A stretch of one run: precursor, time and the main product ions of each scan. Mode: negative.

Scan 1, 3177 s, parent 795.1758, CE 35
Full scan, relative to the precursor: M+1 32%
MZ | Intensity
751.152 | 100
750.376 | 25
618.332 | 8
777.386 | 5
619.450 | 3
776.365 | 3
749.330 | 3
763.270 | 2
617.312 | 2
636.980 | 2

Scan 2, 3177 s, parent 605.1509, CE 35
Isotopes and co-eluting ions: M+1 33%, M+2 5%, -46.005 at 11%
MZ | Intensity
269.017 | 100
563.162 | 65
545.285 | 34
473.166 | 31
311.058 | 5
443.230 | 5
455.123 | 2

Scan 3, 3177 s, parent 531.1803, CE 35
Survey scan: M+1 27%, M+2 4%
MZ | Intensity
253.039 | 100
401.219 | 38
271.145 | 36
227.129 | 16
270.100 | 9
330.112 | 8
224.976 | 4
209.138 | 3
277.180 | 3
384.228 | 2

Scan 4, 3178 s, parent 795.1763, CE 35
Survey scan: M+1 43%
MZ | Intensity
751.163 | 100
750.444 | 19
618.318 | 5
777.367 | 4
749.442 | 3
776.393 | 3
619.442 | 3
763.294 | 3
617.321 | 2

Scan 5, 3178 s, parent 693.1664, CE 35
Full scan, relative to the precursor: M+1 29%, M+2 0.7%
MZ | Intensity
517.362 | 100
547.237 | 72
675.332 | 66
660.207 | 42
648.162 | 37
649.144 | 36
618.072 | 26
661.261 | 26
674.205 | 23
516.736 | 18
619.140 | 16
616.317 | 16
453.293 | 13
617.298 | 11
633.240 | 10
315.050 | 10
499.179 | 10
630.972 | 8

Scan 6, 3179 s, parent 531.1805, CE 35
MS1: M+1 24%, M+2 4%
MZ | Intensity
253.040 | 100
401.253 | 37
271.089 | 36
227.092 | 15
330.180 | 9
270.085 | 7
384.213 | 3
209.194 | 2
399.308 | 2

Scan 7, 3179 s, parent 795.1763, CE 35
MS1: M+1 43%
MZ | Intensity
752.197 | 100
751.596 | 32
778.345 | 18
777.508 | 14
748.837 | 14
568.247 | 12
750.514 | 12
649.165 | 10
720.314 | 10
763.975 | 9
652.958 | 8
686.373 | 8
758.794 | 7
561.498 | 7
673.920 | 7
678.081 | 7
765.541 | 6
563.058 | 6

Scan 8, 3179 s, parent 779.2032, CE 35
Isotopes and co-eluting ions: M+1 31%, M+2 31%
MZ | Intensity
691.111 | 100
734.956 | 99
717.027 | 30
617.160 | 15
635.282 | 10
677.177 | 5
564.148 | 4

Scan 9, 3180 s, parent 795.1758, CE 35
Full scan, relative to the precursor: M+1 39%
MZ | Intensity
752.253 | 100
751.604 | 36
619.530 | 18
652.155 | 16
763.823 | 16
620.319 | 12
778.382 | 12
735.909 | 11
774.498 | 11
615.482 | 9
575.385 | 9
720.305 | 9
583.436 | 9
777.674 | 8
770.669 | 7
638.364 | 7
767.186 | 6
766.394 | 6

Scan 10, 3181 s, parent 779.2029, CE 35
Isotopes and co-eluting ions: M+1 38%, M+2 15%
MZ | Intensity
691.096 | 100
734.878 | 94
717.008 | 30
617.192 | 12
635.276 | 10
564.202 | 5
677.104 | 3
546.154 | 3

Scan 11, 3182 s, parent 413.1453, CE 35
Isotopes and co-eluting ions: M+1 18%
MZ | Intensity
209.004 | 100
194.092 | 18
179.108 | 8

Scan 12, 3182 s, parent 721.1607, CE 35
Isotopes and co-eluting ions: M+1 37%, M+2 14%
MZ | Intensity
677.032 | 100
546.205 | 21
269.120 | 10
617.165 | 9
545.134 | 8
564.255 | 8
270.118 | 6
577.371 | 5
576.297 | 5
547.247 | 4
703.248 | 4
702.251 | 3
563.157 | 3
635.223 | 3
450.318 | 2
645.379 | 2
619.309 | 2
679.345 | 2

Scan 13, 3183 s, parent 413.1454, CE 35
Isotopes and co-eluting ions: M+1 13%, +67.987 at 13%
MZ | Intensity
209.060 | 100
194.059 | 17
178.921 | 10

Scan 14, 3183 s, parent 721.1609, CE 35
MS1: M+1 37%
MZ | Intensity
676.981 | 100
546.252 | 16
617.090 | 8
577.299 | 8
564.278 | 6
576.267 | 6
545.200 | 5
703.278 | 4
269.156 | 4
619.434 | 4
547.122 | 4
270.064 | 3
702.192 | 3
563.424 | 3
661.231 | 2
618.375 | 2

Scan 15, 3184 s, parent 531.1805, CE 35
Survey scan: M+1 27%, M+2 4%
MZ | Intensity
253.063 | 100
271.080 | 37
254.157 | 35
401.157 | 32
402.136 | 22
227.074 | 17
272.178 | 13
270.126 | 9
330.131 | 7
228.113 | 6
331.214 | 4
209.179 | 3
225.126 | 3
295.118 | 2
399.216 | 2
277.056 | 2

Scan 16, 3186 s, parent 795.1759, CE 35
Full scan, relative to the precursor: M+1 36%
MZ | Intensity
753.321 | 100
778.977 | 69
325.041 | 49
621.396 | 24
751.628 | 22
291.112 | 20
737.379 | 19
721.340 | 18
764.387 | 17
563.155 | 16
752.426 | 15
633.241 | 11
620.325 | 11
779.719 | 11
616.303 | 11
545.157 | 10
723.290 | 10
653.525 | 10

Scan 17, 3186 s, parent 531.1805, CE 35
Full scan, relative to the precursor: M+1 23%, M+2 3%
MZ | Intensity
253.088 | 100
254.057 | 88
402.255 | 47
271.151 | 45
272.078 | 32
401.255 | 25
227.140 | 16
228.209 | 13
331.094 | 10
270.090 | 7
330.073 | 5
277.237 | 4
209.137 | 3
226.079 | 3
295.143 | 2
514.461 | 2
210.117 | 2
399.173 | 2

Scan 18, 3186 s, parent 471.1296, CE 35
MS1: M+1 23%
MZ | Intensity
307.115 | 100
427.213 | 69
325.168 | 6
291.282 | 2
163.065 | 2

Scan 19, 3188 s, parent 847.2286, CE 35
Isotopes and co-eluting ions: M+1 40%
MZ | Intensity
804.134 | 100
830.374 | 4
829.416 | 4

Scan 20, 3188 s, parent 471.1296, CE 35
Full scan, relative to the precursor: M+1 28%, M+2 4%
MZ | Intensity
307.116 | 100
427.121 | 71
325.163 | 6
163.047 | 3

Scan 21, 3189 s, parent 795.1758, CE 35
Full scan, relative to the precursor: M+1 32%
MZ | Intensity
753.181 | 100
325.137 | 36
779.178 | 30
563.021 | 25
621.332 | 24
620.448 | 22
291.061 | 21
737.320 | 18
677.106 | 15
752.445 | 14
635.117 | 13
633.202 | 10
605.250 | 9
765.526 | 9
617.512 | 9
703.292 | 8
742.477 | 8
564.168 | 7

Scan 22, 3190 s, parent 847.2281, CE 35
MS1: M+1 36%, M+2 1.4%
MZ | Intensity
804.205 | 100
829.391 | 4
830.415 | 3

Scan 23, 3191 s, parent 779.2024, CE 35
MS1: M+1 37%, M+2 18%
MZ | Intensity
737.154 | 100
587.204 | 31
693.166 | 30
736.240 | 18
739.219 | 10
692.028 | 8
619.033 | 4
719.145 | 4
637.286 | 3
617.248 | 3
605.229 | 3
721.299 | 3
545.246 | 3
679.233 | 2

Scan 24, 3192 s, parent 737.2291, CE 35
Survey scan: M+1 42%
MZ | Intensity
693.264 | 100
692.653 | 19
619.281 | 11
637.335 | 9
719.345 | 9
679.141 | 4
718.600 | 3

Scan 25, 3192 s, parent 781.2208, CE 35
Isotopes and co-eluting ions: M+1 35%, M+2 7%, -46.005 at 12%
MZ | Intensity
737.171 | 100
736.497 | 41
587.186 | 39
693.141 | 34
739.268 | 17
691.913 | 11
617.243 | 6
721.199 | 5
719.233 | 5
637.231 | 5
619.152 | 4
605.189 | 3
718.245 | 2

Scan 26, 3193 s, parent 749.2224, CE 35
MZ | Intensity
299.152 | 100
593.163 | 58
284.062 | 41
575.281 | 39
561.211 | 18
705.215 | 13
449.325 | 12
704.551 | 10
706.265 | 9
702.863 | 7
588.223 | 7
579.177 | 6
441.170 | 6
687.384 | 5
473.144 | 5
606.256 | 4
587.221 | 4
731.234 | 4

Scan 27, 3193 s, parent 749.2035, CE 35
MZ | Intensity
299.098 | 100
593.172 | 59
284.093 | 41
575.169 | 37
561.194 | 24
705.167 | 13
449.282 | 11
579.244 | 10
706.198 | 8
704.376 | 7
441.257 | 7
588.193 | 6
731.318 | 6
606.243 | 5
473.125 | 5
523.299 | 5
730.255 | 4
703.170 | 4

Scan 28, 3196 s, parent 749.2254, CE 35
MZ | Intensity
299.130 | 100
593.190 | 53
284.065 | 46
575.138 | 37
561.263 | 17
705.177 | 16
449.212 | 9
579.287 | 7
706.247 | 7
588.302 | 7
473.043 | 6
702.989 | 6
441.141 | 5
731.163 | 5
730.313 | 5
587.277 | 4
687.195 | 4
606.245 | 3

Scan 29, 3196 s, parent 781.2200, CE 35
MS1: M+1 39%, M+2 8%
MZ | Intensity
738.021 | 100
588.171 | 43
740.249 | 24
587.223 | 21
694.249 | 21
618.243 | 8
722.171 | 7
546.312 | 3
693.082 | 3
606.289 | 3
764.345 | 3
638.324 | 3
620.022 | 3
680.117 | 3
604.347 | 3
617.173 | 2
720.042 | 2
603.201 | 2

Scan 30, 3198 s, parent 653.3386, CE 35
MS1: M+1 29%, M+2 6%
MZ | Intensity
477.361 | 100
635.370 | 10
591.327 | 9
609.283 | 4
315.336 | 3
459.375 | 2
634.670 | 2

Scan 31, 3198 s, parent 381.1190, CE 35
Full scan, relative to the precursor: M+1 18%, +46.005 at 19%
MZ | Intensity
363.181 | 100
248.926 | 82
268.923 | 53
177.174 | 53
366.163 | 50
337.351 | 49
253.192 | 38
321.143 | 37
364.153 | 24
169.881 | 21
255.237 | 20
285.112 | 18
345.232 | 16
243.033 | 16
219.227 | 12
351.389 | 12
324.388 | 12
360.942 | 11

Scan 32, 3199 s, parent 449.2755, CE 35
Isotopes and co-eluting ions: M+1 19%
MZ | Intensity
287.248 | 100
431.296 | 35
301.347 | 3

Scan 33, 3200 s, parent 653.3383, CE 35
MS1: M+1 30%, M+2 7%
MZ | Intensity
477.336 | 100
635.426 | 10
591.454 | 9
459.388 | 4
609.293 | 3

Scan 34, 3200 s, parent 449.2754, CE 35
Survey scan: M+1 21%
MZ | Intensity
287.252 | 100
431.311 | 37
269.318 | 7
301.345 | 3

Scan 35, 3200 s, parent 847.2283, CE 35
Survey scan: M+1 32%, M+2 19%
MZ | Intensity
803.117 | 100
597.194 | 8
829.357 | 6
671.377 | 4
815.192 | 3
803.818 | 3
828.207 | 2

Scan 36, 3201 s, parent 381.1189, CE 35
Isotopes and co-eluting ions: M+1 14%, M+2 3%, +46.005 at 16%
MZ | Intensity
337.234 | 100
177.077 | 89
335.069 | 87
366.261 | 67
319.309 | 55
219.206 | 53
363.234 | 42
360.958 | 37
349.206 | 32
240.886 | 26
366.991 | 24
353.308 | 23
354.248 | 20
290.904 | 18
150.981 | 18
249.180 | 17
178.979 | 16
201.136 | 15

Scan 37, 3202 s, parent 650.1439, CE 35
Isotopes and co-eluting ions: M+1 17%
MZ | Intensity
473.291 | 100
474.449 | 35
631.354 | 23
314.105 | 21
313.143 | 19
590.260 | 14
632.377 | 12
608.168 | 11
605.216 | 10
606.179 | 8
589.521 | 8
356.197 | 5
588.433 | 4
613.513 | 4
355.315 | 3
614.262 | 3
627.706 | 3
455.330 | 3

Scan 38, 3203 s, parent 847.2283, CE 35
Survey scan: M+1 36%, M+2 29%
MZ | Intensity
803.257 | 100
597.176 | 11
829.421 | 9
828.767 | 5
587.089 | 5
815.258 | 4
671.271 | 4
563.294 | 4
553.327 | 3
785.521 | 3
787.357 | 3

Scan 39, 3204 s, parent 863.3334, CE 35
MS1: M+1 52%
MZ | Intensity
545.150 | 100
845.318 | 97
563.227 | 41
269.187 | 20
299.267 | 6
593.453 | 4
317.319 | 4
819.157 | 3

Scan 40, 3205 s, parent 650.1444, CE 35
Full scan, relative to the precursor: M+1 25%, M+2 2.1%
MZ | Intensity
473.299 | 100
474.372 | 30
313.110 | 30
631.247 | 24
314.200 | 21
605.742 | 19
589.265 | 16
632.241 | 14
590.235 | 12
606.349 | 8
608.299 | 8
607.564 | 7
604.693 | 6
614.059 | 5
587.387 | 5
537.886 | 5
297.161 | 5
552.384 | 4

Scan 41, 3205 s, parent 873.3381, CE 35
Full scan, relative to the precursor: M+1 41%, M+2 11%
MZ | Intensity
829.343 | 100
545.204 | 31
563.217 | 24
855.375 | 19
587.062 | 12
605.048 | 10
828.669 | 9
813.399 | 9
815.155 | 7
485.420 | 6
825.656 | 6
705.323 | 5
787.045 | 5
795.409 | 4
723.246 | 4
526.950 | 4
831.560 | 4
632.938 | 4

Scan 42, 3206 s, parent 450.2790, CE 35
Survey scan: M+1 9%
MZ | Intensity
287.286 | 100
431.326 | 42
288.348 | 37
432.354 | 25
269.286 | 9
270.258 | 4
301.274 | 2

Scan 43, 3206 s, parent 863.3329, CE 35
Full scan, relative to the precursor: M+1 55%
MZ | Intensity
845.218 | 100
545.166 | 89
563.165 | 35
269.176 | 21
593.417 | 6
819.233 | 4
317.283 | 4
299.220 | 3

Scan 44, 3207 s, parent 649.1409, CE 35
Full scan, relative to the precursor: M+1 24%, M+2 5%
MZ | Intensity
605.186 | 100
313.183 | 46
473.396 | 31
604.427 | 30
589.224 | 26
588.184 | 22
631.245 | 22
607.184 | 15
606.305 | 13
630.173 | 10
587.378 | 9
472.703 | 6
355.160 | 5
298.186 | 5
561.236 | 4
626.628 | 4
516.839 | 3
586.145 | 3

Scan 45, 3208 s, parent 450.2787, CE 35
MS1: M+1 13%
MZ | Intensity
287.262 | 100
288.231 | 72
432.341 | 49
431.345 | 34
269.199 | 8
270.267 | 6
301.349 | 2

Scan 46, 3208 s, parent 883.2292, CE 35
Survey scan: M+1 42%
MZ | Intensity
839.269 | 100
291.119 | 29
838.556 | 11
325.176 | 10
367.063 | 6
865.347 | 5
797.289 | 5
675.102 | 4
707.595 | 3
745.376 | 3
617.220 | 3
646.924 | 3
601.411 | 3
864.695 | 2
616.611 | 2
837.234 | 2
852.341 | 2

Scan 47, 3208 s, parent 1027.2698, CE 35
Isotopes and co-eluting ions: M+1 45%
MZ | Intensity
983.178 | 100
982.436 | 25
941.051 | 24
1008.451 | 15
719.321 | 14
469.145 | 10
631.079 | 9
310.950 | 8
994.029 | 6
955.060 | 5
992.213 | 5
851.611 | 5
367.095 | 5
997.121 | 5
967.034 | 5
1009.510 | 5
783.628 | 5
582.121 | 4

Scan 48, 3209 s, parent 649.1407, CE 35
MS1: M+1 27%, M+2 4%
MZ | Intensity
605.216 | 100
313.049 | 40
473.258 | 31
589.229 | 26
604.250 | 23
588.210 | 19
606.192 | 12
607.162 | 10
631.371 | 10
630.408 | 7
587.435 | 6
354.813 | 4
626.641 | 4
616.315 | 4
299.166 | 3
561.257 | 3
574.879 | 3
487.317 | 3

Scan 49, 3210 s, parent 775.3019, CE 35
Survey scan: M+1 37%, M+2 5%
MZ | Intensity
731.299 | 100

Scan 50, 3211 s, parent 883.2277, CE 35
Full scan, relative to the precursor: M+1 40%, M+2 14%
MZ | Intensity
839.127 | 100
291.199 | 19
675.196 | 9
325.238 | 6
865.442 | 4
797.163 | 3
617.134 | 3
745.312 | 2

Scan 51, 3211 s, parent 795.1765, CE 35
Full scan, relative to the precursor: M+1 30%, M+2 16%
MZ | Intensity
751.113 | 100
651.335 | 17
777.288 | 16
735.466 | 8
563.160 | 7
776.381 | 6
619.287 | 6
732.146 | 5
749.302 | 5
709.336 | 5
617.291 | 4
707.162 | 4
638.446 | 4
601.975 | 4
591.613 | 4
517.369 | 4
693.333 | 4
733.477 | 4

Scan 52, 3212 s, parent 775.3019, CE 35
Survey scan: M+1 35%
MZ | Intensity
731.262 | 100

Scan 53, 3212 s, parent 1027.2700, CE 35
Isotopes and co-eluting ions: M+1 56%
MZ | Intensity
983.122 | 100
469.115 | 57
563.227 | 18
863.178 | 17
545.268 | 14
701.113 | 14
851.182 | 12
592.970 | 10
719.070 | 10
856.889 | 9
586.030 | 8
761.285 | 7
995.627 | 7
325.188 | 7
937.347 | 7
1009.155 | 6
883.612 | 6
968.240 | 5

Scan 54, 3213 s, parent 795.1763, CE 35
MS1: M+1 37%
MZ | Intensity
751.197 | 100
750.518 | 34
776.670 | 30
618.876 | 17
693.263 | 17
651.572 | 17
777.395 | 15
746.777 | 10
650.844 | 10
673.414 | 10
551.304 | 9
612.170 | 9
633.070 | 8
517.476 | 8
734.295 | 8
732.291 | 7
772.770 | 7
475.419 | 7

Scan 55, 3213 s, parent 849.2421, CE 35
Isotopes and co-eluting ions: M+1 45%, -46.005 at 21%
MZ | Intensity
805.190 | 100
653.221 | 43
831.414 | 15
801.123 | 7
545.159 | 5
707.176 | 5
830.441 | 3
666.988 | 3
399.211 | 2
813.250 | 2
651.202 | 2

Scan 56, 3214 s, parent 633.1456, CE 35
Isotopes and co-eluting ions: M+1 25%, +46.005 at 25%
MZ | Intensity
589.125 | 100
614.292 | 44
615.231 | 41
586.382 | 22
573.334 | 19
469.189 | 17
588.136 | 16
572.288 | 10
470.346 | 8
570.272 | 7
591.132 | 7
571.277 | 6
610.821 | 5
439.302 | 5
596.369 | 4
407.155 | 4
438.404 | 4
597.358 | 4

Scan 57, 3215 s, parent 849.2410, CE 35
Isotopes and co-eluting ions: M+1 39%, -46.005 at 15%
MZ | Intensity
805.252 | 100
653.272 | 34
831.268 | 15
830.469 | 7
707.179 | 4
545.194 | 3
801.189 | 3
563.292 | 3
673.419 | 2

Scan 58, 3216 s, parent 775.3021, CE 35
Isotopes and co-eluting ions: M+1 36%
MZ | Intensity
732.243 | 100

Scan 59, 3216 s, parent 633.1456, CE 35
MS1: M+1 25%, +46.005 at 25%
MZ | Intensity
590.143 | 100
616.328 | 82
587.177 | 65
574.438 | 61
615.401 | 38
573.341 | 37
613.242 | 26
605.261 | 25
612.231 | 24
458.234 | 17
592.219 | 16
602.304 | 16
588.315 | 15
470.109 | 11
474.226 | 11
469.322 | 10
530.099 | 10
330.000 | 10

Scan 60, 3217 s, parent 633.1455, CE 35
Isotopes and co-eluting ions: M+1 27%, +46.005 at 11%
MZ | Intensity
616.197 | 100
615.339 | 91
587.401 | 71
572.191 | 64
590.423 | 60
470.319 | 46
473.001 | 37
604.335 | 33
591.371 | 30
469.464 | 29
574.379 | 29
573.448 | 28
339.802 | 17
490.297 | 17
545.381 | 15
578.336 | 15
589.417 | 14
606.576 | 14

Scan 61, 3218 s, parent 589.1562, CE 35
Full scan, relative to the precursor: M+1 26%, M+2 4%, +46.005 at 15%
MZ | Intensity
253.109 | 100
295.063 | 17
254.185 | 16
547.109 | 10
457.003 | 4
548.198 | 4
296.183 | 3

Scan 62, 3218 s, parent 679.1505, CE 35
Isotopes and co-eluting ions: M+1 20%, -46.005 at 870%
MZ | Intensity
635.063 | 100
661.275 | 4
618.309 | 4
503.404 | 3
636.052 | 3
576.322 | 3
646.113 | 3
660.234 | 3

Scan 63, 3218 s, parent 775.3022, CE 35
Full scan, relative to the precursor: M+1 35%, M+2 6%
MZ | Intensity
732.247 | 100
758.165 | 4

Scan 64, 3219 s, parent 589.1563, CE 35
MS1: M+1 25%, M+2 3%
MZ | Intensity
253.072 | 100
295.086 | 18
254.061 | 14
547.086 | 11
457.002 | 4
548.182 | 3
296.040 | 3

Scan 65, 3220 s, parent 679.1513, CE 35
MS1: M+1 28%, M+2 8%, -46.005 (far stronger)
MZ | Intensity
635.115 | 100
503.300 | 8
661.323 | 8
660.418 | 5
576.405 | 4
637.046 | 3
646.448 | 3
636.189 | 2
633.087 | 2
616.490 | 2
618.338 | 2

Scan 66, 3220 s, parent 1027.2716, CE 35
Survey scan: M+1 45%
MZ | Intensity
984.443 | 100
983.816 | 49
469.293 | 24
470.404 | 21
937.377 | 15
968.245 | 13
992.051 | 12
956.380 | 11
834.289 | 11
856.104 | 10
326.244 | 10
702.191 | 9
1009.322 | 9
701.199 | 7
719.061 | 6
1010.019 | 6
851.379 | 6
852.370 | 6

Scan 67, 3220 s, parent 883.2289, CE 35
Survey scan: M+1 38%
MZ | Intensity
840.127 | 100
291.193 | 9
292.170 | 9
676.157 | 5
325.271 | 4
866.335 | 3
865.200 | 3
838.449 | 2
796.962 | 2
762.480 | 2
754.562 | 2
547.238 | 2

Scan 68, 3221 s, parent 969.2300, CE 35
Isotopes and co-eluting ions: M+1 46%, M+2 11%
MZ | Intensity
777.525 | 100
951.720 | 98
776.511 | 82
924.143 | 76
807.451 | 64
708.877 | 64
925.027 | 60
563.168 | 57
553.276 | 49
590.170 | 47
545.356 | 47
950.361 | 46
793.391 | 44
538.386 | 37
910.572 | 37
849.354 | 37
819.217 | 37
540.549 | 35

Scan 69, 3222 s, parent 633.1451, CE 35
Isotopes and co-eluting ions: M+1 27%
MZ | Intensity
299.185 | 100
593.255 | 22
284.067 | 22
575.273 | 11
341.176 | 4
503.180 | 4
617.251 | 3
473.158 | 2
616.229 | 2
327.138 | 2
285.159 | 2
587.228 | 2

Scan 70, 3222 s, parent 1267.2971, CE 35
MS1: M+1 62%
MZ | Intensity
1105.973 | 100
1250.646 | 90
793.122 | 59
1090.639 | 53
727.141 | 47
829.312 | 47
721.203 | 43
1204.418 | 43
1176.281 | 41
1248.941 | 32
874.252 | 32
1230.118 | 31
1223.243 | 29
1006.414 | 25
1175.026 | 23
1117.524 | 22
1091.411 | 22
1222.266 | 22

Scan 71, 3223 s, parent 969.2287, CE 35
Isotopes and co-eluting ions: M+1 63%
MZ | Intensity
951.368 | 100
881.259 | 83
883.105 | 51
597.004 | 49
847.142 | 46
746.096 | 45
924.540 | 37
819.440 | 31
687.256 | 30
836.663 | 30
925.213 | 27
950.475 | 23
607.491 | 22
845.276 | 22
675.837 | 20
717.661 | 19
690.406 | 18
664.974 | 17

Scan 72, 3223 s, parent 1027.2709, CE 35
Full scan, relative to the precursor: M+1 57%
MZ | Intensity
983.999 | 100
984.627 | 50
469.299 | 44
863.340 | 35
593.290 | 33
720.312 | 22
852.326 | 22
1009.176 | 20
470.190 | 17
616.088 | 16
951.495 | 16
701.239 | 14
734.573 | 14
941.831 | 11
968.502 | 10
866.390 | 10
846.005 | 9
1010.299 | 8

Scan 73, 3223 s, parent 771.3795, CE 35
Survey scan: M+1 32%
MZ | Intensity
727.357 | 100

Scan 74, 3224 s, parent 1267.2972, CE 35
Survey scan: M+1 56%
MZ | Intensity
1106.964 | 100
547.279 | 94
1222.760 | 94
1231.218 | 86
1249.167 | 69
924.725 | 68
1140.746 | 61
1235.057 | 59
1217.411 | 47
1106.142 | 36
1091.474 | 33
938.597 | 31
1219.339 | 30
1128.022 | 29
809.391 | 28
1204.661 | 24
1173.652 | 24
1229.856 | 23

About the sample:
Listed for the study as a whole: Petroselinum crispum, blank sample
Instrument: LTQ-FT (Thermo Fisher Scientific)
Sample: cultivar: Paramount; treatment: greenhouse grown; organism: Petroselinum crispum; tissue: shoot
Study: LC-MS analysis of parsley
